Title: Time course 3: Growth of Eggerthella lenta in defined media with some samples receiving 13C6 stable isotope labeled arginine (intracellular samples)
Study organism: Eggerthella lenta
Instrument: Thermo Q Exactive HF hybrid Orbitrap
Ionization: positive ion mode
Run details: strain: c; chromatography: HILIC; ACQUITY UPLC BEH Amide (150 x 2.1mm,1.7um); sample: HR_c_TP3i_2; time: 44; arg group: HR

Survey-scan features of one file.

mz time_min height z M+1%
214.0706 9.71 4.1e5 1 8
111.0918 9.71 3.0e5 - -
100.1122 9.71 1.7e5 - -
196.1835 9.71 8.0e4 - -
196.1522 9.71 7.1e4 - -
98.0964 9.71 6.1e4 - -
295.9032 9.71 4.7e4 - -
239.1495 9.71 3.9e4 - -
142.9913 9.72 5.5e4 - -
195.9313 9.72 4.5e4 - -
215.0767 9.75 4.5e4 - -
95.0492 9.75 3.6e5 - -
119.0855 9.75 5.8e4 - -
182.1651 9.75 4.0e4 - -
584.8594 9.77 5.7e4 - -
259.0600 9.78 1.1e5 - -
193.9298 9.79 9.9e4 - -
196.1804 9.80 1.7e5 - -
150.0585 9.80 1.7e5 - -
185.9834 9.80 1.5e5 - -
144.9570 9.80 9.2e4 - -
198.1961 9.80 7.7e4 - -
370.8399 9.80 7.1e4 - -
197.1670 9.80 6.1e4 - -
166.0978 9.80 4.1e4 - -
90.0551 9.81 5.0e5 - -
60.0446 9.81 4.2e5 - -
198.1769 9.81 2.8e5 - -
494.8124 9.81 1.8e5 - -
348.8578 9.81 1.1e5 - -
214.1293 9.81 7.0e4 - -
470.8141 9.81 6.4e4 - -
106.0498 9.81 4.8e4 - -
223.0545 9.81 4.2e4 - -
262.9076 9.81 4.2e4 - -
214.1090 9.82 2.5e5 - -
291.9068 9.82 1.4e5 - -
214.0536 9.82 9.3e4 - -
159.0267 9.82 5.0e4 - -
220.8915 9.82 4.9e4 - -
147.9837 9.82 4.0e4 - -
142.9482 9.83 1.5e5 - -
197.1677 9.83 8.8e4 - -
234.9563 9.83 7.8e4 - -
145.9856 9.83 7.7e4 - -
196.1207 9.83 6.0e4 - -
157.0838 9.83 5.0e4 - -
139.0503 9.84 5.2e4 - -
214.0484 9.85 7.0e4 - -
123.9644 9.85 6.5e4 - -
87.0918 9.86 6.0e5 - -
101.1074 9.86 1.5e5 - -
101.0791 9.86 1.4e5 - -
167.1544 9.86 1.1e5 - -
195.1230 9.86 6.0e4 - -
208.1813 9.86 4.0e4 - -
231.1029 9.87 8.9e4 - -
138.1141 9.90 6.0e5 - -
121.0875 9.90 4.9e5 - -
481.0558 9.90 9.6e4 - -
133.0976 9.90 9.5e4 - -
122.0813 9.90 9.5e4 - -
265.0089 9.90 4.9e4 - -
490.9049 9.90 4.5e4 - -
263.0134 9.91 6.8e5 - -
244.0414 9.91 2.5e5 - -
182.1363 9.91 2.1e5 - -
110.0714 9.91 1.5e5 - -
60.2578 9.91 1.3e5 - -
60.2568 9.91 1.2e5 - -
294.9507 9.91 9.5e4 - -
182.1235 9.91 8.8e4 - -
392.9278 9.91 8.4e4 - -
197.1676 9.91 8.2e4 - -
214.0417 9.91 6.5e4 - -
219.0481 9.91 5.9e4 - -
181.9881 9.91 5.0e4 - -
183.1432 9.91 4.9e4 - -
120.0117 9.91 4.3e4 - -
86.0601 9.92 1.9e5 - -
182.1905 9.92 5.1e4 - -
213.9676 9.92 5.0e4 - -
106.0499 9.92 4.7e4 - -
87.0918 9.93 5.3e5 - -
60.0446 9.93 4.1e5 - -
95.0492 9.93 4.1e5 - -
120.0809 9.93 2.7e5 - -
198.1769 9.93 2.7e5 - -
88.0758 9.93 2.0e5 - -
105.0448 9.93 2.0e5 - -
196.1591 9.93 2.0e5 - -
97.9689 9.93 1.4e5 - -
140.9618 9.93 7.5e4 - -
216.0734 9.93 6.0e4 - -
492.8171 9.93 4.6e4 - -
213.8684 9.93 4.5e4 - -
214.1089 9.94 3.6e5 - -
214.1467 9.94 3.6e5 1 13
231.1108 9.94 1.9e5 - -
216.0809 9.94 1.5e5 - -
